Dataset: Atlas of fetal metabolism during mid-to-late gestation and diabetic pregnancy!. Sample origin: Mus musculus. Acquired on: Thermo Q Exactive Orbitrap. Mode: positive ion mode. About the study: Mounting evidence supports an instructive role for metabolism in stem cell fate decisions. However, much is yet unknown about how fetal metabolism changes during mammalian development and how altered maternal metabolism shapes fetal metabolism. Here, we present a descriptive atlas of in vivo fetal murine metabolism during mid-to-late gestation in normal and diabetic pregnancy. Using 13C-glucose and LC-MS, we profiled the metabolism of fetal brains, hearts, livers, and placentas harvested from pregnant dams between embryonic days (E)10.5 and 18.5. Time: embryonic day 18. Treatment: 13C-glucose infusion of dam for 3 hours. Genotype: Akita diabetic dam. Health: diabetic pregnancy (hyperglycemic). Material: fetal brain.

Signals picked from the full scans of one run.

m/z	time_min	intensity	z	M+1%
422.0349	11.51	9.6e3	-	-
138.0660	11.51	5.1e3	-	-
177.1021	11.57	7.2e4	1	11
499.0789	11.57	8.7e3	-	-
189.1230	11.57	6.3e3	-	-
100.0397	11.57	5.0e3	-	-
561.9443	11.57	4.9e3	-	-
563.9762	11.63	2.9e4	-	-
203.1502	11.63	2.1e4	-	-
160.1079	11.63	1.7e4	-	-
581.0033	11.63	1.1e4	-	-
96.9576	11.63	9.3e3	-	-
545.9636	11.63	8.3e3	-	-
142.0516	11.63	6.0e3	-	-
523.9969	11.68	9.0e4	1	13
562.9927	11.68	1.8e4	-	-
203.0525	11.68	1.5e4	-	-
220.9248	11.68	1.5e4	-	-
586.9928	11.68	1.4e4	-	-
545.9790	11.68	1.3e4	-	-
197.0166	11.68	1.3e4	-	-
319.1602	11.68	9.2e3	-	-
239.9318	11.68	8.1e3	-	-
277.0945	11.68	6.2e3	-	-
136.9497	11.68	6.1e3	-	-
137.9802	11.68	6.1e3	-	-
643.9423	11.68	5.9e3	-	-
274.1756	11.68	5.4e3	-	-
142.9480	11.75	6.2e4	-	-
261.1205	11.75	2.5e4	-	-
223.9540	11.75	1.6e4	-	-
197.0083	11.75	1.4e4	-	-
202.9215	11.75	1.3e4	-	-
168.9458	11.75	1.2e4	-	-
180.0616	11.75	1.2e4	-	-
585.9583	11.75	8.4e3	-	-
222.9204	11.75	8.2e3	-	-
239.9637	11.75	8.1e3	-	-
143.0484	11.75	8.0e3	-	-
273.9595	11.75	7.5e3	-	-
177.9935	11.75	6.6e3	-	-
346.9812	11.75	5.3e3	-	-
118.0820	11.75	4.6e3	-	-
122.0064	11.81	4.3e4	-	-
193.0946	11.81	3.6e4	-	-
128.9535	11.81	3.6e4	-	-
120.9724	11.81	2.9e4	-	-
209.0688	11.81	2.3e4	-	-
186.9439	11.81	2.2e4	-	-
144.9273	11.81	2.0e4	-	-
163.0326	11.81	1.9e4	-	-
162.9289	11.81	1.8e4	-	-
203.9555	11.81	1.7e4	-	-
274.0565	11.81	1.6e4	-	-
256.0585	11.81	1.4e4	-	-
291.0680	11.81	1.3e4	-	-
182.0235	11.81	1.0e4	-	-
165.0703	11.81	9.6e3	-	-
202.0683	11.81	9.0e3	-	-
297.9599	11.81	8.6e3	-	-
179.0275	11.81	8.5e3	-	-
198.0008	11.81	7.7e3	-	-
219.9828	11.81	7.6e3	-	-
226.9361	11.81	7.0e3	-	-
195.9742	11.81	5.4e3	-	-
130.0859	11.86	1.5e5	-	-
325.1598	11.86	7.8e4	-	-
147.0638	11.86	3.2e4	-	-
275.0904	11.86	2.0e4	-	-
84.0808	11.86	1.4e4	-	-
73.0654	11.86	5.5e3	-	-
251.1597	11.92	2.2e5	1	25
257.1797	11.92	8.2e4	-	-
257.1528	11.92	7.5e4	-	-
254.1695	11.92	2.1e4	-	-
347.1417	11.92	1.8e4	-	-
89.1078	11.92	1.5e4	-	-
153.1273	11.92	7.3e3	-	-
183.1015	11.92	7.1e3	-	-
209.0745	11.98	8.2e4	-	-
260.1712	11.98	4.2e4	-	-
266.0782	11.98	3.0e4	-	-
267.0585	11.98	2.9e4	-	-
249.0668	11.98	2.8e4	-	-
621.4431	11.98	2.5e4	-	-
231.0689	11.98	2.4e4	-	-
225.0520	11.98	2.0e4	-	-
345.0484	11.98	1.6e4	-	-
311.0345	11.98	1.6e4	-	-
289.0406	11.98	1.5e4	-	-
268.1627	11.98	1.2e4	-	-
692.0704	11.98	1.1e4	-	-
380.1695	11.98	9.8e3	-	-
147.1313	12.04	2.2e5	-	-
147.0875	12.04	1.0e5	-	-
84.0813	12.04	1.0e5	-	-
251.1346	12.04	9.5e4	1	16
250.0505	12.04	9.5e4	-	-
255.0971	12.04	8.6e4	1	14
204.1341	12.04	7.5e4	-	-
267.1123	12.04	7.0e4	-	-
123.5944	12.04	6.8e4	-	-
267.0710	12.04	4.2e4	-	-
229.1542	12.04	4.0e4	-	-
353.1463	12.04	3.2e4	-	-
363.0457	12.04	2.6e4	-	-
112.0759	12.04	2.5e4	-	-
247.1778	12.04	2.0e4	-	-
377.1613	12.04	1.9e4	-	-
169.0370	12.04	1.6e4	-	-
434.3336	12.04	1.5e4	-	-
285.0687	12.04	1.5e4	-	-
228.1184	12.04	1.5e4	-	-
415.2104	12.04	1.2e4	-	-
454.1956	12.04	9.5e3	-	-
391.1849	12.04	9.1e3	-	-
147.1079	12.09	2.2e5	-	-
147.0929	12.09	1.9e5	-	-
315.1870	12.09	1.6e5	1	21
185.0684	12.09	1.6e5	-	-
337.1815	12.09	1.3e5	1	15
147.1364	12.09	1.0e5	-	-
210.1084	12.09	9.4e4	-	-
461.2921	12.09	8.7e4	1	34
331.1644	12.09	7.2e4	-	-
226.0858	12.09	7.1e4	-	-
337.1690	12.09	7.0e4	1	20
359.1635	12.09	6.4e4	-	-
413.1636	12.09	5.4e4	-	-
477.2697	12.09	5.1e4	-	-
207.0505	12.09	3.4e4	-	-
289.0528	12.09	3.4e4	-	-
629.3801	12.09	3.1e4	-	-
499.2520	12.09	2.6e4	-	-
621.1921	12.09	2.4e4	-	-
435.1585	12.09	2.3e4	-	-
559.2685	12.09	2.1e4	-	-
402.1637	12.09	2.0e4	-	-
246.1706	12.09	1.8e4	-	-
435.1455	12.09	1.8e4	-	-
225.0899	12.09	1.7e4	-	-
505.2554	12.09	1.6e4	-	-
413.1766	12.09	1.6e4	-	-
358.2228	12.09	1.4e4	-	-
358.0217	12.09	1.4e4	-	-
429.1413	12.09	1.4e4	-	-
244.0965	12.09	1.1e4	-	-
369.0555	12.09	1.1e4	-	-
154.0861	12.09	1.1e4	-	-
189.0812	12.09	8.7e3	-	-
242.1575	12.09	7.7e3	-	-
191.1024	12.14	2.0e5	1	7
129.1022	12.14	1.1e5	-	-
483.2740	12.14	5.3e4	-	-
340.1893	12.14	4.5e4	-	-
317.2176	12.14	4.5e4	-	-
423.1820	12.14	3.0e4	-	-
581.2512	12.14	2.7e4	-	-
207.0917	12.14	2.3e4	-	-
380.1814	12.14	2.1e4	-	-
74.0237	12.14	1.4e4	-	-
166.0974	12.14	1.1e4	-	-
399.1559	12.14	1.0e4	-	-
170.1285	12.14	9.3e3	-	-
331.1732	12.14	7.8e3	-	-
370.2328	12.14	7.4e3	-	-
147.1328	12.20	1.9e5	-	-
147.0946	12.20	1.8e5	-	-
147.1175	12.20	1.6e5	-	-
174.1235	12.20	9.5e4	-	-
212.1052	12.20	8.7e4	-	-
147.1255	12.20	6.8e4	-	-
147.0899	12.20	6.7e4	-	-
147.1010	12.20	6.3e4	-	-
147.1222	12.20	5.8e4	-	-
306.0813	12.20	2.4e4	-	-
130.1022	12.20	1.4e4	-	-
288.1311	12.20	1.3e4	-	-
490.1647	12.25	1.6e5	1	24
212.1742	12.25	1.1e5	-	-
512.1476	12.25	3.9e4	-	-
399.1436	12.25	2.7e4	-	-
212.1158	12.25	2.1e4	-	-
385.2436	12.25	2.0e4	-	-
200.1835	12.25	9.2e3	-	-
490.1497	12.30	4.6e4	-	-
212.1084	12.30	3.8e4	-	-
383.2167	12.30	3.8e4	1	24
506.1283	12.30	3.7e4	-	-
73.9021	12.30	3.4e4	-	-
827.1974	12.30	1.8e4	-	-
212.0907	12.36	1.9e5	-	-
212.0140	12.36	1.5e5	1	8
194.0445	12.36	1.3e5	-	-
258.0603	12.36	8.5e4	-	-
276.1952	12.36	8.2e4	-	-
212.0552	12.36	7.6e4	-	-
322.0173	12.36	7.0e4	-	-
213.0940	12.36	6.7e4	-	-
687.1096	12.36	6.3e4	1	28
